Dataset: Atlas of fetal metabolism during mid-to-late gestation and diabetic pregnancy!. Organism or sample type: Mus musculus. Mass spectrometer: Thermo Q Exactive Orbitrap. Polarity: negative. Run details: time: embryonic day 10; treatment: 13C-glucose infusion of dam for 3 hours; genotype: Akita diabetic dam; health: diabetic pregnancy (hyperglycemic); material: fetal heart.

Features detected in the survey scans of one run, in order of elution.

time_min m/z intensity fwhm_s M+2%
16.44 85.0107 5.2e4 27 -
16.44 441.8027 4.8e4 38 -
16.44 591.7623 4.8e4 38 -
16.44 131.0116 3.7e4 14 -
16.44 182.9997 3.5e4 21 -
16.44 721.6882 3.5e4 21 -
16.44 494.7843 3.2e4 34 -
16.44 668.7063 3.1e4 34 -
16.44 168.9936 3.0e4 20 -
16.44 72.9620 2.8e4 34 -
16.50 100.9744 1.6e5 17 -
16.50 182.9379 1.3e5 45 -
16.50 182.9916 1.2e5 52 -
16.50 182.9562 1.1e5 143 -
16.50 355.8733 1.1e5 17 -
16.50 116.9740 8.8e4 52 -
16.50 485.7983 6.9e4 41 -
16.50 184.9875 4.5e4 52 -
16.50 611.7581 4.2e4 27 -
16.50 962.6398 4.0e4 14 -
16.50 184.8934 3.8e4 77 -
16.50 633.7527 3.1e4 17 -
16.50 686.7369 2.9e4 14 -
16.50 649.7266 2.3e4 17 -
16.56 408.8553 1.2e5 17 -
16.56 384.8945 7.0e4 24 -
16.56 599.7496 5.2e4 34 -
16.56 734.7355 4.9e4 14 -
16.56 425.8290 4.3e4 38 -
16.56 546.8257 4.0e4 10 -
16.56 612.7975 3.5e4 17 -
16.56 840.7014 3.5e4 14 -
16.56 424.8874 3.0e4 17 -
16.56 694.7237 2.8e4 14 -
16.56 744.7007 2.4e4 24 -
16.56 433.3181 2.2e4 17 -
16.68 421.8216 1.8e4 25 -
16.73 456.7771 2.9e4 18 -
16.73 632.7298 2.3e4 14 -
16.73 101.9799 1.7e4 65 -
16.73 535.7735 1.7e4 21 -
16.79 564.7217 5.6e4 21 -
16.79 586.7030 4.8e4 21 -
16.79 648.7036 3.3e4 14 -
16.79 184.9520 3.1e4 54 -
16.79 670.6861 2.7e4 18 -
16.79 506.7532 2.7e4 14 -
16.79 814.6053 2.5e4 18 -
16.79 509.7585 2.4e4 14 -
16.79 686.6593 2.2e4 18 -
16.79 612.7167 2.1e4 18 -
16.79 626.6945 2.1e4 14 -
16.79 429.8076 2.1e4 29 -
16.79 486.7872 1.7e4 25 -
16.79 150.9588 1.6e4 43 -
16.79 366.8699 1.5e4 18 -
16.85 358.8000 1.4e5 25 -
16.85 398.7923 1.3e5 21 -
16.85 480.7382 1.0e5 18 -
16.85 420.8006 7.3e4 21 -
16.85 442.7838 6.4e4 21 -
16.85 414.7663 3.9e4 14 -
16.85 458.7575 3.7e4 18 -
16.85 400.7906 3.4e4 21 -
16.85 504.7836 2.6e4 18 -
16.85 520.7297 2.6e4 21 -
16.85 602.6764 2.5e4 14 -
16.85 437.7950 2.4e4 22 -
16.85 444.7811 2.4e4 21 -
16.85 382.8441 2.2e4 22 -
16.85 360.8372 2.2e4 25 -
16.85 285.8546 2.1e4 18 -
16.85 566.7189 2.0e4 14 -
16.85 391.8190 1.8e4 18 -
16.85 588.7005 1.8e4 14 -
16.85 422.7984 1.8e4 18 -
16.85 125.9590 1.4e4 14 -
16.85 218.9139 1.3e4 18 -
16.91 236.8613 3.3e5 25 -
16.91 336.8181 7.9e4 22 -
16.91 238.8594 7.1e4 22 -
16.91 292.8282 4.0e4 22 -
16.91 360.7979 3.7e4 22 -
16.91 482.7361 2.9e4 14 -
16.91 436.7743 2.6e4 14 -
16.91 254.8718 2.5e4 18 -
16.91 496.7122 2.5e4 14 -
16.91 338.8157 2.5e4 18 -
16.91 374.7736 2.1e4 14 -
16.91 158.9082 2.1e4 40 -
16.91 482.7634 2.0e4 22 -
16.91 202.9178 1.8e4 54 -
16.91 117.9538 1.6e4 18 -
16.91 243.9053 1.2e4 14 -
16.97 183.0288 1.3e5 43 -
16.97 156.9077 5.9e4 58 -
16.97 364.8490 2.7e4 29 -
16.97 232.9053 2.7e4 22 -
16.97 298.8773 2.4e4 33 -
16.97 324.8565 2.2e4 29 -
